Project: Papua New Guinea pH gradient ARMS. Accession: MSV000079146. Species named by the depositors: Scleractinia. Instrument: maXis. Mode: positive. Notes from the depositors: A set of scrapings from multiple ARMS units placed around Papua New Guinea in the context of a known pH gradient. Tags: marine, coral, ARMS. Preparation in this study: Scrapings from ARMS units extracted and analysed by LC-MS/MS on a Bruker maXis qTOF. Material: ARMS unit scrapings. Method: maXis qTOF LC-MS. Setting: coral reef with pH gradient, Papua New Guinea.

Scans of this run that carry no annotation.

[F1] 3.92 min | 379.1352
107.0530|15
110.0365|16
114.0642|14
120.0887|14
130.0645|13
142.0576|12
170.0589|17
170.0822|17
185.0978|12
196.9124|13
207.1403|15
217.0453|100
235.0586|27
239.9381|13
258.0744|14
311.1942|13
316.9041|15
324.9508|13

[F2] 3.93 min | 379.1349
98.9711|10
107.0467|11
110.0307|11
111.0428|12
133.0775|10
139.0360|11
153.9262|12
159.0822|10
170.0543|35
180.0797|12
195.9276|12
198.9225|10
217.0473|100
218.0506|31
221.0842|11
226.1075|10
273.0857|10
379.1367|12

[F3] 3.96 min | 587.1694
85.0664|19
125.0968|15
136.0627|16
170.0639|15
253.1551|16
256.1372|15
281.0293|17
305.1292|16
327.8737|15
341.1957|18
361.1085|17
406.8844|15
426.1558|15
466.2423|15
551.0162|16
569.2770|16
573.3488|17
587.1641|100

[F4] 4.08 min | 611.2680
169.0454|11
217.0434|25
232.0684|12
235.0615|11
240.1261|12
250.1055|12
255.1223|16
261.1429|13
285.1277|11
297.2064|11
346.1506|11
359.2163|11
367.1658|12
379.1337|100
381.1366|12
421.1910|10
489.3400|12
534.9388|12

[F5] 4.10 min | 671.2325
104.0557|17
125.0591|14
129.1039|16
130.0895|14
187.0525|13
188.0718|12
217.0502|21
233.0785|18
347.1116|100
409.1320|13
427.3032|13
431.9108|14
460.8995|18
464.9330|16
504.7629|17
508.8849|21
535.0866|14
594.9698|13

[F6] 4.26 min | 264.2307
96.0902|7
102.9807|7
115.0548|7
121.0981|7
122.1080|7
123.1173|9
128.0593|7
135.1127|8
138.9120|7
141.0735|7
159.0022|8
172.9966|8
180.0081|9
190.0505|9
226.9947|7
237.0862|7
262.2639|8
264.2310|100

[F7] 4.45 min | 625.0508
139.0393|44
153.0526|25
179.0252|25
197.0427|46
239.0525|100
298.9215|22
341.0566|23
406.9732|32
407.9899|28
408.9849|24
459.0219|34
477.0961|22
489.8341|22
496.1574|22
570.3089|25
593.0225|68
595.0300|22
625.0556|75

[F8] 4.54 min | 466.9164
94.9640|18
107.0881|18
109.0270|52
113.0580|20
127.0384|36
141.0537|95
155.0321|25
169.0496|27
263.1346|17
278.8635|99
278.9450|24
280.8615|100
281.8660|24
282.8575|85
316.8866|18
349.8637|17
388.2085|17
465.2351|20

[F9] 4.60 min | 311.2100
131.0036|18
151.0365|20
161.1322|19
179.9785|25
181.0936|18
189.1268|21
194.0956|100
195.0995|19
196.1084|41
209.0866|23
216.9670|20
221.0195|20
222.1038|19
224.1060|63
227.0904|18
229.0591|21
253.1364|19
282.0916|16

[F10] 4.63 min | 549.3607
128.1054|31
142.0852|45
143.0820|67
156.1031|71
171.1130|47
199.1439|43
205.0808|38
215.1375|100
216.1411|29
224.1649|33
255.2062|31
258.1142|30
276.1149|47
309.2141|27
324.2438|24
348.2580|29
361.7764|29
403.2092|33

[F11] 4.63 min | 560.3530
114.0912|26
128.0772|19
134.0483|19
142.0855|29
143.0889|17
156.1045|17
171.1124|46
187.1427|33
215.1398|100
270.1834|18
340.2626|24
352.6612|20
419.2538|21
498.9163|20
518.9215|23
519.9380|22
520.9227|62
528.2084|18

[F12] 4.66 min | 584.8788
115.0868|33
128.1066|26
143.0795|43
156.1008|26
227.1762|44
255.2009|29
268.1640|100
269.1630|28
270.1831|20
276.1191|88
286.1732|77
317.2095|21
340.2606|24
354.2767|24
481.3797|34
526.2299|17
530.3167|32
569.2971|18

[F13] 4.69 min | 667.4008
242.1505|48
252.1241|26
268.1653|90
269.1701|32
281.1397|20
286.1768|100
287.1758|21
293.1515|21
302.1920|24
353.1620|20
381.2444|22
441.1713|19
458.1010|19
485.7750|21
504.2692|20
511.2491|22
568.2808|22
581.8632|21

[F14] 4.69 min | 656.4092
156.1030|30
209.1128|20
227.1710|20
229.1554|19
229.1886|25
249.0710|48
268.1614|38
269.1721|26
286.1919|24
287.1865|20
292.1608|21
354.2796|25
419.1733|100
420.1783|20
510.2830|26
523.2707|19
546.2692|21
564.2085|19

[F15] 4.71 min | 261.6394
106.0177|76
107.0839|100
123.0817|70
125.0590|62
141.0663|78
145.1036|78
152.9698|63
171.0517|59
176.0856|60
199.0125|60
203.0248|69
208.0291|74
217.0783|68
224.0951|64
225.0405|57
225.1630|73
237.0000|62
254.0426|59

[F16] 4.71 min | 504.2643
109.1261|20
141.0592|16
151.0388|15
171.1454|17
173.0931|16
177.0879|15
205.0916|15
219.1828|15
233.1523|17
236.1185|17
252.9178|15
269.0688|17
281.0939|18
310.9309|18
368.1505|15
405.9738|23
445.2724|16
504.2622|100

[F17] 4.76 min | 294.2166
112.9957|13
119.0748|14
122.0612|19
131.0003|27
136.1186|14
143.0567|13
148.0772|13
151.0983|14
154.0854|26
166.1167|13
187.0065|12
192.1733|45
202.1567|16
220.1678|100
220.2039|14
221.1694|18
239.1100|13
252.1974|19

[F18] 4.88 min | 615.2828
164.0733|19
169.0457|17
184.0697|36
188.1155|17
215.1270|17
216.9230|19
268.1230|28
349.2346|19
358.1047|19
395.1758|18
427.3853|19
454.2370|19
465.0574|18
491.5220|18
542.2522|17
573.3063|19
613.3152|18
615.2773|100

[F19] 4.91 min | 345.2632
108.0540|18
114.1045|18
149.1069|18
149.1371|19
150.0898|41
151.1294|19
192.1122|50
193.1164|21
196.9739|20
206.1418|19
242.1381|19
244.1692|49
283.2179|27
286.2150|73
287.2180|24
300.2407|41
328.2386|41
345.2654|100

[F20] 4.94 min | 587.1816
125.0257|15
136.0000|14
163.0400|18
163.1442|16
187.1450|16
202.0534|16
220.1031|16
260.2080|15
298.1797|30
339.1880|15
356.0776|15
357.1976|16
397.1723|16
426.9658|18
469.2254|17
515.7723|16
542.2829|17
587.1857|100

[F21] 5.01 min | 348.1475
95.0474|17
109.1013|17
114.0664|18
123.0929|18
128.0367|17
130.0862|100
131.0811|19
136.9323|20
139.0363|25
141.0428|22
157.0932|20
169.0536|20
175.0732|23
177.0961|17
183.1186|18
243.0465|19
255.8478|22
262.1477|20

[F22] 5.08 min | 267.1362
115.0547|24
129.0680|34
143.0490|21
153.0718|45
155.0830|32
165.0676|100
167.0826|71
168.0943|31
170.0772|28
178.0800|51
179.0854|26
180.0930|39
191.0852|35
192.0910|81
193.0985|68
195.0799|26
209.0914|28
219.0902|29

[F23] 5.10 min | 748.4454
120.0822|5
132.0947|5
176.0858|5
182.1155|6
196.1322|100
197.1342|32
225.1196|8
318.0001|5
394.2248|9
416.8936|5
444.6642|5
457.2242|5
574.1506|5
622.7580|5
731.4192|40
732.4413|18
733.4141|8
748.4491|17

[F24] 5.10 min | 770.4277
107.9672|11
226.9466|12
235.1320|11
278.9351|13
370.1622|14
371.0242|13
393.1808|12
418.8789|11
431.0512|11
440.3021|11
461.7760|12
557.2338|16
610.2120|15
618.3110|13
619.0486|17
699.3190|13
752.3916|14
770.4387|100

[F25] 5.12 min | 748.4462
148.1107|4
196.1329|100
197.1371|10
225.1237|3
339.0016|3
345.1042|4
395.2079|3
469.2518|3
497.0799|3
503.3649|3
505.0496|3
589.3346|5
632.9910|3
635.3666|3
731.4194|25
732.4363|8
733.4373|3
748.4455|15

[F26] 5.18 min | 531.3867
117.0678|17
137.0627|17
157.1055|26
158.9794|19
175.1468|16
184.0758|17
269.1537|14
277.0038|15
308.1613|15
309.9492|17
332.9348|15
341.1040|24
377.1866|16
395.1847|15
424.2970|16
434.9394|16
489.2303|16
531.3900|100

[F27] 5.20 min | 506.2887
100.1137|100
134.9993|12
142.0875|12
144.0818|13
162.0923|23
263.1861|13
301.9223|12
317.1853|96
318.1859|23
430.2723|26
437.2420|14
440.7582|13
449.8029|12
465.2507|12
481.3827|12
487.2955|14
494.1348|13
506.2813|24

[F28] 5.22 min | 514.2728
190.0914|21
192.0005|13
207.1174|14
317.1868|43
366.0458|13
390.0652|13
390.2461|14
403.2519|13
429.1482|16
432.7549|14
434.7569|15
448.7609|14
456.7587|29
472.9230|16
499.2782|29
505.2773|14
505.7541|17
514.2759|100

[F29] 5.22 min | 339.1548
108.0933|18
109.0992|16
111.0895|19
120.0827|16
125.0636|16
128.0631|18
129.0745|28
130.0874|100
143.0850|16
144.0579|15
145.0988|14
205.9476|15
211.1119|15
227.1714|14
236.8806|15
259.0536|18
263.0602|15
287.1243|15

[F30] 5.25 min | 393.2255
146.1027|15
148.1109|66
165.0742|15
180.1014|14
182.0833|15
196.1319|100
221.0450|26
259.9547|17
267.1595|14
290.1709|16
293.0529|14
303.2241|22
306.8840|15
307.1539|25
328.0581|16
365.1480|16
391.2109|17
391.2470|25

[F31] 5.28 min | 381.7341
98.0585|37
115.0895|15
121.1053|9
142.0998|18
143.0793|24
148.1108|59
149.1144|11
160.1060|28
180.1016|12
182.1217|18
194.1143|28
196.1328|100
197.1350|15
262.1767|12
288.1855|28
289.1945|15
290.1735|10
308.1848|11

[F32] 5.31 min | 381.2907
97.0648|26
109.1009|30
121.1010|28
123.1170|28
135.1152|34
137.0938|43
137.1304|25
142.0990|30
143.0914|36
146.0995|31
148.1122|48
161.1336|26
165.0896|26
175.1454|31
191.1440|28
196.1308|100
235.1698|28
239.2028|28

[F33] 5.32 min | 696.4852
126.0544|22
144.0771|12
186.0759|29
204.0847|100
205.0901|12
206.0893|11
269.1506|12
338.1372|10
363.1655|11
367.9790|11
375.3570|11
382.2011|13
389.2404|15
414.0378|14
427.2376|11
479.0802|10
564.2556|13
590.7010|11

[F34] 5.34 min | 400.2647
183.1050|30
192.1135|29
214.1069|28
294.2086|28
295.2111|30
296.1999|52
316.1712|35
316.2162|30
335.1965|31
342.2474|49
342.7553|49
343.2515|30
345.2257|29
351.2570|68
373.2469|90
374.2683|44
382.2541|100
400.2689|53

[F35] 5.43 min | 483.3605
95.0871|6
97.0678|4
113.0431|14
119.0846|8
137.0962|9
153.0718|8
159.0847|4
171.0862|6
197.1998|24
198.2036|8
281.2579|100
282.2596|20
367.2814|11
368.3008|4
393.2974|15
451.3362|47
452.3366|22
453.3399|6

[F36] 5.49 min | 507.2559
111.0745|10
140.0449|11
155.0595|10
184.0706|11
185.0737|10
250.1469|11
257.1771|10
258.1227|12
308.1338|11
317.1420|12
351.3843|11
353.1773|10
374.1629|11
442.0328|10
474.3224|11
503.3381|10
505.2778|9
507.2592|100

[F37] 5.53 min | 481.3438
109.0951|17
111.0271|48
112.0264|18
135.0790|28
159.0423|17
197.2008|55
208.0867|20
233.0805|18
281.2596|100
295.2373|22
313.0404|17
327.0783|16
365.2623|46
367.1740|17
407.2665|22
431.3042|17
437.1922|18
450.3270|22

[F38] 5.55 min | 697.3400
111.0409|12
218.9886|14
260.1119|15
281.0030|13
288.9246|19
341.1079|13
386.2346|12
387.2131|14
390.1872|13
448.1204|13
493.2578|12
535.2966|20
543.7394|15
592.9619|13
593.3254|13
650.2153|13
652.2468|13
697.3362|100

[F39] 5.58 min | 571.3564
100.1117|29
101.1130|18
146.1147|20
185.0763|16
257.1194|18
260.9053|18
266.2429|17
282.1083|18
291.1107|16
309.1720|17
331.1321|25
355.1846|22
393.2322|18
403.0442|19
406.1787|16
460.0925|20
467.2619|18
571.3630|100

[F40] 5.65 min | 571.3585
155.1190|6
179.0508|6
193.0943|6
255.1513|5
288.9452|7
289.1446|6
293.0479|10
305.1438|6
321.1775|7
340.2818|6
343.1329|6
425.1960|6
433.2520|7
435.3221|6
437.2009|6
542.1772|7
557.1356|5
571.3625|100

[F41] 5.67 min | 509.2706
135.1196|10
139.0363|9
251.0898|11
279.2077|11
295.1484|9
296.3086|9
337.1681|9
338.6570|10
347.2220|11
357.1640|9
358.9980|9
393.2162|9
409.8812|12
410.2399|10
449.0900|9
461.2330|10
493.2667|10
509.2697|100

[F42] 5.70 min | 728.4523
163.0630|13
351.0523|11
359.2375|11
367.2143|13
370.1929|12
385.2092|12
391.2102|12
421.2702|100
421.7771|58
423.7524|19
424.9085|13
456.5181|12
521.2972|13
566.7262|12
573.1497|12
587.2189|13
718.4097|12
725.2552|13

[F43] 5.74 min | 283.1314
91.0537|35
103.0524|27
115.0546|100
117.0686|29
123.0840|21
128.0589|26
141.0696|85
142.0735|34
153.0683|31
155.0842|28
165.0698|86
167.0849|21
178.0788|31
179.0850|28
180.0946|29
191.0818|19
193.0996|22
195.0775|20

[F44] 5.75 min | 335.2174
96.0726|20
107.0848|27
111.0451|21
129.0642|21
133.0640|21
136.0140|20
147.1148|21
152.0516|54
153.0611|100
154.0650|19
164.0527|24
166.0499|21
166.0689|22
171.1170|25
207.1032|19
220.1158|20
232.1177|19
288.1781|92

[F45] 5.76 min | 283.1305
107.0481|23
115.0538|100
128.0619|27
129.0712|34
131.0492|21
141.0698|38
142.0747|26
145.0630|17
152.0609|33
165.0677|42
166.0748|32
167.0884|15
179.0800|17
181.0661|16
183.0756|19
183.1194|14
190.0788|22
191.0842|14

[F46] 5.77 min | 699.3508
131.0847|70
141.0688|57
150.1354|71
163.0593|57
167.1056|71
215.1381|60
218.1619|58
229.0140|76
267.2143|100
285.2152|76
286.2180|60
296.1203|68
332.1621|58
377.2614|83
393.2794|61
427.0770|61
499.7323|63
588.1644|83

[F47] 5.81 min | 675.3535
104.1169|11
127.0435|8
154.1219|8
201.0509|8
271.0809|8
287.0609|9
307.0905|8
307.1169|10
309.1446|9
339.1500|8
346.6554|8
349.2429|8
404.0804|8
482.7995|9
546.1609|8
567.0867|10
598.1013|8
675.3619|100

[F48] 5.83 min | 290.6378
91.0586|35
96.0883|33
104.1080|99
112.9906|48
130.0225|37
131.0083|43
136.9337|70
136.9976|35
162.9501|63
180.9626|65
184.0744|100
210.9702|48
213.1092|37
240.1055|41
243.1720|43
252.1007|57
254.9938|68
269.0007|35

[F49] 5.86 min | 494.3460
104.1086|27
144.0984|14
175.1443|8
184.0725|100
185.0751|19
236.1487|93
237.1527|8
258.1058|8
259.1179|9
263.0120|8
296.1134|7
349.1804|7
393.2045|9
405.2614|11
476.3368|20
477.3300|15
492.3301|9
494.3500|68

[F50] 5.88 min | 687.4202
192.1124|17
250.1437|17
275.1606|18
277.1531|16
302.1478|44
303.1475|17
313.1727|18
361.2604|17
382.2112|83
383.2131|43
384.2030|31
396.2272|29
421.2391|18
423.2732|30
467.0342|17
640.2367|18
685.4085|20
687.4232|100

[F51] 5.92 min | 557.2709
221.0754|11
262.0280|12
263.9580|10
264.2685|10
273.1105|22
279.1566|16
299.2719|11
301.1070|52
301.1512|10
308.1610|16
336.1122|10
371.1079|11
443.2017|23
471.1971|14
497.2874|10
538.3502|10
555.3385|13
557.2720|100

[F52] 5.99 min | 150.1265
91.0553|5
93.0615|2
106.0753|4
107.0737|2
115.0527|2
117.0680|3
119.0725|2
120.0816|13
121.0858|6
122.0948|3
133.0755|3
134.0956|62
134.1682|2
135.1041|100
135.1335|3
136.1066|18
150.1276|17

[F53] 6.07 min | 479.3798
104.1069|38
147.1171|19
181.0185|19
184.0706|29
184.0919|19
258.9927|18
261.0755|20
273.1452|19
310.9906|20
311.2559|34
319.1969|18
342.1891|18
359.1933|24
401.2081|21
420.3103|100
421.3219|35
476.3553|19
477.5737|20

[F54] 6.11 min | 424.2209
99.0525|17
109.1013|13
135.1173|16
137.1350|16
145.0994|13
156.0871|13
189.1270|17
192.0751|14
200.1091|16
207.0373|14
208.1355|17
255.9847|16
263.1476|17
268.1558|15
317.1808|13
388.2496|21
422.2379|14
424.2234|100

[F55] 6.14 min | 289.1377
104.1025|20
110.0116|13
112.9924|24
119.0873|16
123.0488|17
129.0707|17
131.0011|100
131.0842|22
141.0697|23
147.0231|14
147.1124|30
149.0127|26
152.0901|20
156.0345|66
157.1016|24
168.0434|15
172.0633|14
184.0720|25

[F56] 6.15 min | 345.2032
105.0724|35
129.0722|38
130.0782|26
130.9996|20
133.0319|20
141.0714|49
151.0121|23
155.0851|100
156.0349|46
158.0750|21
167.0845|23
197.0895|21
201.0888|42
211.1486|33
237.0647|20
273.8993|23
293.0505|27
311.1384|22

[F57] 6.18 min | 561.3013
91.0699|9
104.1077|96
132.1006|54
156.0671|7
158.9616|8
215.1913|11
220.9277|11
283.2492|13
289.1487|10
293.1379|11
296.2590|18
299.2344|8
339.1566|7
393.0306|8
445.2643|8
445.9911|9
501.2847|9
561.3058|100

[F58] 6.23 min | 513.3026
104.1052|17
139.0150|10
184.0733|7
210.0143|8
238.0489|9
244.0761|10
269.2581|7
293.0433|8
300.2368|9
311.2397|7
322.9590|8
352.3543|7
372.2629|7
399.0105|8
463.1193|9
463.5476|8
510.4051|9
513.3031|100

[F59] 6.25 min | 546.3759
104.1080|31
125.0012|4
129.0722|4
135.1148|5
146.0785|4
184.0731|100
185.0725|11
236.1498|6
238.1227|4
255.2112|4
275.1387|5
281.2162|5
305.9502|5
363.2884|5
441.2940|7
442.3009|4
528.3563|5
546.3787|92

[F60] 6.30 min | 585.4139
111.0430|23
117.0715|30
133.0996|23
135.1184|23
137.0576|24
145.1005|41
151.0746|40
155.1409|24
159.1166|28
161.1312|28
163.0765|30
173.0999|34
177.0919|32
191.1051|22
215.1779|100
257.1842|33
275.1990|41
321.1459|56
